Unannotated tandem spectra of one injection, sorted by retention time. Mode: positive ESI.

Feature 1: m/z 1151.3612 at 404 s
m/z (Th)|intensity [%]
782.5620|100
1151.3502|100
760.5735|73
760.6101|39
782.5950|25
184.0746|12
723.5053|8
761.5686|7

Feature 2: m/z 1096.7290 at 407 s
m/z (Th)|intensity [%]
1096.7383|100
592.5657|93
1078.7306|79
574.5600|21
1078.6677|13
610.5881|7
916.6805|7
610.5685|5
754.5983|5
754.6410|5
264.2681|4

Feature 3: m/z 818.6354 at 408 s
m/z (Th)|intensity [%]
760.5857|100
818.6261|36
184.0724|12
677.5442|12

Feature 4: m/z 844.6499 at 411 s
m/z (Th)|intensity [%]
786.5999|100
844.6517|26
703.5606|16
184.0726|11

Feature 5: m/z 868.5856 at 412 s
m/z (Th)|intensity [%]
810.5994|100
683.5972|12
184.0728|10

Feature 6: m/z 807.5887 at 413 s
m/z (Th)|intensity [%]
749.5831|100
184.0737|77
652.5340|39
786.5869|21
666.5556|18
185.0728|13
787.6190|10
748.5632|8
125.0012|6

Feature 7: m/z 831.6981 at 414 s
m/z (Th)|intensity [%]
831.6910|100
603.5317|28
744.5510|23
184.0732|16
646.5902|8
811.6160|3
467.3636|2
772.5426|2
648.5638|2
773.6122|1
814.6819|1
813.6657|1

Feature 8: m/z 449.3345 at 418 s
m/z (Th)|intensity [%]
449.3374|100
59.0625|65

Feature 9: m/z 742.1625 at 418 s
m/z (Th)|intensity [%]
683.5000|100
627.5367|66
601.5192|29
278.2773|13
601.5035|13
537.5190|12
603.5276|6

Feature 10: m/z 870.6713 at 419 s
m/z (Th)|intensity [%]
812.6138|100
870.6629|48
184.0722|11

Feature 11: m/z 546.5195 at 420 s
m/z (Th)|intensity [%]
546.5234|100
262.2514|60
250.2526|13
529.3622|7
528.5093|4
511.4556|4
280.2713|4

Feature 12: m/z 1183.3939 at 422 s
m/z (Th)|intensity [%]
1183.3877|100
1120.6776|24
1120.3467|22
1120.3785|15
1120.7162|15
1139.7040|15
937.0759|14
1177.6880|14
289.1515|13
993.6455|11
1050.1901|10
937.1206|10
1173.2994|9
1178.0460|9
1173.7849|7
1173.2278|7
1139.3805|7
902.4940|7
1087.3362|6
515.2612|5
803.4252|5
300.1707|5
1177.7535|4
1113.6469|4
928.1208|4
888.0904|4
697.4791|3
1123.7128|3
1121.0221|3
543.3460|3
915.4825|3
867.5765|3
1178.0676|3
456.2497|3
716.4023|2
588.3495|2

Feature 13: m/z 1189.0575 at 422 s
m/z (Th)|intensity [%]
1183.7179|100
1183.3789|85
1120.3674|36
1120.6803|25
1184.0403|23
1189.0425|14
1139.6987|13
1177.7178|12
1178.0223|10
1050.1877|10
1050.6658|9
289.1544|8
1173.2476|8
1087.6725|7
1173.7559|6
1123.7009|6
713.4070|5
937.5920|5
588.3135|5
571.2955|5
996.5303|5
1177.6884|5
1120.7268|5
1014.5884|4

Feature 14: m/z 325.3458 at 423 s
m/z (Th)|intensity [%]
88.1159|100
206.0883|92
150.0252|78
280.1556|71
55.0566|68
97.0976|63
209.1277|62
71.0853|54
111.1185|37
266.1843|35
57.0708|32

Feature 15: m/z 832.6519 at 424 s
m/z (Th)|intensity [%]
774.5967|100
184.0721|14
773.5028|6

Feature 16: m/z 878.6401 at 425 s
m/z (Th)|intensity [%]
780.6686|100
820.6246|77
878.6491|69
618.6175|19
798.6967|19
798.6681|13
264.2674|12
796.5847|10
747.6071|9
184.0743|8
600.6107|8
798.6358|7
796.5491|5
636.6142|5
760.6245|5
737.4838|4

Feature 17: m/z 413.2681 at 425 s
m/z (Th)|intensity [%]
413.2658|100
395.4460|52
338.3889|6
301.1505|5

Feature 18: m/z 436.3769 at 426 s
m/z (Th)|intensity [%]
436.3723|100
338.3716|21
354.3858|8
170.1552|7
377.1348|5
149.0257|5
149.0171|3

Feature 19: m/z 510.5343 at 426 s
m/z (Th)|intensity [%]
510.5416|100
452.4826|45
59.0653|4
492.5577|4
284.2991|3

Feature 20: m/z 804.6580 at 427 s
m/z (Th)|intensity [%]
746.6029|100
184.0714|16
619.5652|14
605.5453|10

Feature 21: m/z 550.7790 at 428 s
m/z (Th)|intensity [%]
494.3949|100
264.2667|86
534.5402|59
532.5151|39
264.2831|27
123.1210|12

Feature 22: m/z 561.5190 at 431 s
m/z (Th)|intensity [%]
561.5228|100
533.4509|11
543.5240|11
279.2674|10
261.2606|4
307.2998|3
477.3946|3
265.2525|3
109.1005|2
149.1288|1
305.2927|1

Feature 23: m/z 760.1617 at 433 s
m/z (Th)|intensity [%]
184.0730|100

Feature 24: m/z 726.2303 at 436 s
m/z (Th)|intensity [%]
388.2632|100
339.2922|89
585.5151|44
585.5417|35
683.5361|16
392.2792|12
582.5290|10

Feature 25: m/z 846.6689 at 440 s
m/z (Th)|intensity [%]
788.6148|100
846.6602|32
184.0728|10

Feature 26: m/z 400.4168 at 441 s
m/z (Th)|intensity [%]
400.4147|100
344.3535|62
282.3188|24

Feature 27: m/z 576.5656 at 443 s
m/z (Th)|intensity [%]
576.5698|100
264.2696|48
558.5727|13
282.2774|7
546.5590|7
396.4519|4
252.2687|3
298.3429|2
574.7161|2

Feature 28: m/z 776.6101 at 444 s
m/z (Th)|intensity [%]
614.5978|100
596.5868|60
613.5945|38
184.0734|32
595.5850|21
385.2732|20
635.5441|12
612.5900|10
392.2883|10
594.5834|9
591.5529|7
185.0769|5

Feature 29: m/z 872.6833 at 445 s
m/z (Th)|intensity [%]
687.6286|100
814.6313|24

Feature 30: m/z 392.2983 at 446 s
m/z (Th)|intensity [%]
149.0231|100
150.0253|51
167.0337|14
280.1673|11
168.0384|7

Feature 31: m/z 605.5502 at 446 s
m/z (Th)|intensity [%]
605.5450|100
327.3822|15
326.3807|11
587.5861|2
279.1104|1

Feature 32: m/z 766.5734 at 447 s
m/z (Th)|intensity [%]
766.5815|100
389.3059|10
378.2785|4
361.2733|4
625.5406|3
406.3099|2
625.5713|2
184.0756|2
263.2533|1
339.2878|1
605.5513|1
293.2753|1
262.2533|1
280.2817|1
749.4937|1
406.3366|1

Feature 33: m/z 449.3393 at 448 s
m/z (Th)|intensity [%]
449.3427|100
59.0629|62

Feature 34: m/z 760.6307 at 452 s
m/z (Th)|intensity [%]
563.5402|100
581.5494|82
184.0731|82
598.6043|53
313.2741|38
580.5933|31
339.2883|25
597.6007|18
579.5950|10
596.5955|6
578.5907|6
619.5651|6

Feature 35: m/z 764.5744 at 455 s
m/z (Th)|intensity [%]
764.5712|100
663.4534|64
102.1285|26
607.3907|22
551.3282|13
495.2647|9
184.0730|3

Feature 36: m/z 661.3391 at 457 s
m/z (Th)|intensity [%]
339.2901|100
340.2928|90
644.5359|81
626.5277|34
362.2820|22
361.2706|18
287.2374|15
288.2402|14
269.2231|12
270.2281|9
643.5354|9
203.1756|8
626.4980|7
314.2744|6
625.5186|6
204.1798|5
313.2751|5

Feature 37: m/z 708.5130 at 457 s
m/z (Th)|intensity [%]
708.5112|100
663.4545|58
607.3899|29
551.3259|21
495.2644|17
439.2045|4

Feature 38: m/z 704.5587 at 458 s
m/z (Th)|intensity [%]
704.5589|100
313.2752|45
392.2943|24
563.5374|15
436.2902|2
307.2988|2

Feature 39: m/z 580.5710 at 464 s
m/z (Th)|intensity [%]
562.5575|100
264.2682|26
560.7723|11
250.2569|11
301.1436|8
302.1447|5
544.5400|5
544.5641|5

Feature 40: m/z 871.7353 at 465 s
m/z (Th)|intensity [%]
813.6832|100
871.7354|17
184.0737|14

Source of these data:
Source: Mus musculus
Study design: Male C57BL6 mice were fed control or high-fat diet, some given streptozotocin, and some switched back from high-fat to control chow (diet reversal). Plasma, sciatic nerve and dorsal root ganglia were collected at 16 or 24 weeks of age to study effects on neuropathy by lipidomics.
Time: 16 weeks of age
Strain: C57BL/6
Material: dorsal root ganglia
Treatment: high-fat diet
Dataset: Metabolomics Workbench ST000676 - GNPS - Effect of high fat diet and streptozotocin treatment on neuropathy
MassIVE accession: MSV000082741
